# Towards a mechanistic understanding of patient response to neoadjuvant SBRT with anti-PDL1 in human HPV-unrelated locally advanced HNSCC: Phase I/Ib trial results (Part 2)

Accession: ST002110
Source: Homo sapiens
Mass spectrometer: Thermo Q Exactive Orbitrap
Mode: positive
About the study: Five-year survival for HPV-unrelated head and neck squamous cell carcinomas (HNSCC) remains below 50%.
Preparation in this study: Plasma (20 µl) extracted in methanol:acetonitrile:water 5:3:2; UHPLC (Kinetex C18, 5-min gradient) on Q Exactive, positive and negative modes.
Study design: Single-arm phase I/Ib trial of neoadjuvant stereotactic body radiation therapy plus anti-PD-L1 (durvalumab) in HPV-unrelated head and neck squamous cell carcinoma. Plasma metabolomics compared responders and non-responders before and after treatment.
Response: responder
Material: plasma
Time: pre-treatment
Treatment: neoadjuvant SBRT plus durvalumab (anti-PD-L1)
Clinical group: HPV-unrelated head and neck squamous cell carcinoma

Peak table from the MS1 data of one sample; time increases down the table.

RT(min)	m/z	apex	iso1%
4.19	113.007	5.1e4	-
4.19	219.951	3.9e4	-
4.19	280.932	3.9e4	-
4.19	160.965	3.4e4	-
4.19	118.065	3.3e4	-
4.20	138.980	4.2e4	-
4.20	94.065	3.9e4	-
4.20	142.123	3.9e4	-
4.20	101.011	3.7e4	-
4.21	249.970	3.2e4	-
4.21	187.984	2.9e4	-
4.23	193.965	3.6e4	-
4.23	205.008	3.6e4	-
4.23	228.232	2.8e4	-
4.23	87.044	2.8e4	-
4.25	83.536	2.6e4	-
4.25	132.035	7.8e4	-
4.25	94.547	3.8e4	-
4.25	237.954	3.7e4	-
4.26	181.996	3.8e4	-
4.26	96.044	2.9e4	-
4.26	219.951	2.7e4	-
4.26	122.060	2.5e4	-
4.26	236.956	3.9e4	-
4.26	169.006	2.6e4	-
4.26	91.507	2.5e4	-
4.27	183.985	5.0e4	-
4.27	199.001	3.2e4	-
4.27	152.036	2.8e4	-
4.27	70.492	3.4e4	-
4.27	333.914	2.6e4	-
4.31	123.080	2.6e4	-
4.32	137.964	3.2e4	-
4.32	118.028	2.8e4	-
4.32	117.102	2.3e4	-
4.32	128.070	2.1e4	-
4.32	90.507	3.2e5	-
4.32	128.971	3.5e4	-
4.32	124.978	3.1e4	-
4.32	152.071	2.9e4	-
4.32	206.988	2.8e4	-
4.32	168.016	2.7e4	-
4.32	184.485	2.6e4	-
4.33	70.013	4.4e4	-
4.33	203.994	3.9e4	-
4.33	101.011	3.7e4	-
4.33	113.107	3.2e4	-
4.33	116.082	2.7e4	-
4.33	184.026	2.6e4	-
4.33	181.122	2.6e4	-
4.34	120.025	3.5e4	-
4.35	91.028	3.3e4	-
4.35	194.117	2.5e4	-
4.36	183.029	2.3e4	-
4.36	297.897	2.3e4	-
4.37	129.054	3.0e4	-
4.37	165.994	2.9e4	-
4.37	211.131	2.3e4	-
4.37	159.006	3.2e4	-
4.37	70.492	2.9e4	-
4.37	152.036	2.4e4	-
4.37	159.986	2.2e4	-
4.38	212.003	3.9e4	-
4.38	83.536	2.9e4	-
4.38	293.854	2.3e4	-
4.38	187.984	2.3e4	-
4.39	110.522	3.9e5	-
4.39	69.993	2.6e4	-
4.40	142.097	3.0e4	-
4.40	166.980	2.5e4	-
4.40	99.092	2.3e4	-
4.40	170.977	2.3e4	-
4.40	138.055	2.2e4	-
4.40	191.001	3.1e4	-
4.40	124.978	2.0e4	-
4.41	110.522	3.1e5	-
4.41	118.065	2.5e4	-
4.41	142.086	2.1e4	-
4.42	96.515	3.2e4	-
4.44	91.028	3.0e4	-
4.44	137.096	2.8e4	-
4.44	179.990	2.8e4	-
4.44	241.998	2.6e4	-
4.44	112.076	2.3e4	-
4.44	194.117	2.3e4	-
4.44	111.080	2.2e4	-
4.44	290.977	2.1e4	-
4.45	110.522	2.5e5	-
4.45	107.019	2.0e4	-
4.45	84.960	1.9e4	-
4.45	144.102	1.8e4	-
4.45	166.980	2.7e4	-
4.46	167.963	2.3e4	-
4.47	322.948	2.9e4	-
4.47	116.082	2.4e4	-
4.47	252.174	1.9e4	-
4.48	157.994	4.3e4	-
4.48	118.028	2.4e4	-
4.49	195.138	1.9e4	-
4.49	110.522	2.0e5	-
4.49	207.985	2.6e4	-
4.50	109.022	1.7e5	-
4.51	99.092	2.4e4	-
4.52	101.012	3.5e4	-
4.52	155.070	2.1e4	-
4.52	168.977	2.1e4	-
4.53	240.987	2.1e4	-
4.53	205.045	1.7e4	-
4.54	124.978	2.5e4	-
4.54	110.009	2.4e4	-
4.54	198.978	2.2e4	-
4.54	139.087	2.2e4	-
4.54	83.085	2.1e4	-
4.54	250.147	2.1e4	-
4.54	205.107	2.0e4	-
4.54	180.964	2.2e4	-
4.55	110.522	1.6e5	-
4.55	297.897	2.2e4	-
4.56	322.949	2.4e4	-
4.56	187.985	2.3e4	-
4.57	101.011	3.4e4	-
4.57	117.028	2.0e4	-
4.57	165.091	1.8e4	-
4.58	129.091	2.4e4	-
4.58	184.026	2.1e4	-
4.59	129.054	3.0e4	-
4.59	138.055	2.4e4	-
4.59	148.933	3.2e4	-
4.59	227.200	2.5e4	-
4.59	241.216	2.4e4	-
4.59	116.082	2.3e4	-
4.59	135.925	2.2e4	-
4.61	129.102	2.0e4	-
4.61	102.508	2.0e4	-
4.62	163.940	2.0e4	-
4.63	110.522	1.2e5	-
4.63	129.979	3.0e4	-
4.63	290.977	2.7e4	-
4.63	173.081	2.5e4	-
4.63	199.998	2.3e4	-
4.63	145.980	2.2e4	-
4.63	107.950	2.2e4	-
4.63	100.024	2.2e4	-
4.63	297.861	2.1e4	-
4.63	298.894	2.1e4	-
4.63	117.980	2.1e4	-
4.64	112.520	6.4e4	-
4.64	157.994	3.6e4	-
4.64	101.012	2.6e4	-
4.64	195.138	2.6e4	-
4.64	173.956	2.4e4	-
4.64	270.899	2.2e4	-
4.64	371.020	2.1e4	-
4.64	187.959	2.1e4	-
4.64	183.985	2.0e4	-
4.64	189.980	1.9e4	-
4.64	101.096	1.8e4	-
4.65	106.050	1.8e4	-
4.67	159.945	1.9e4	-
4.67	139.039	2.2e4	-
4.67	227.200	1.9e4	-
4.68	129.055	3.1e4	-
4.68	132.035	2.6e4	-
4.68	214.988	2.5e4	-
4.68	172.018	2.5e4	-
4.68	166.004	1.8e4	-
4.69	101.011	2.6e4	-
4.69	209.153	1.7e4	-
4.69	144.961	2.7e4	-
4.69	187.984	2.0e4	-
4.69	152.036	2.0e4	-
4.69	165.091	1.8e4	-
4.72	112.076	2.9e4	-
4.72	129.018	2.9e4	-
4.72	157.994	2.9e4	-
4.72	205.107	2.4e4	-
4.72	117.934	2.2e4	-
4.73	153.936	2.4e4	-
4.73	173.956	2.3e4	-
4.73	243.986	2.1e4	-
4.73	322.949	2.0e4	-
4.73	195.138	2.0e4	-
4.73	269.283	1.9e4	-
4.73	236.956	1.9e4	-
4.73	173.117	1.9e4	-
4.73	241.216	1.8e4	-
4.73	213.185	1.7e4	-
4.73	102.508	1.6e4	-
4.74	116.082	2.4e4	-
4.74	198.978	2.3e4	-
4.74	199.998	2.3e4	-
4.74	118.028	2.1e4	-
4.74	145.980	2.1e4	-
4.74	334.911	2.0e4	-
4.74	193.999	1.9e4	-
4.74	89.035	1.6e4	-
4.74	101.011	2.3e4	-
4.75	99.014	9.4e4	-
4.75	129.054	3.2e4	-
4.75	170.985	2.4e4	-
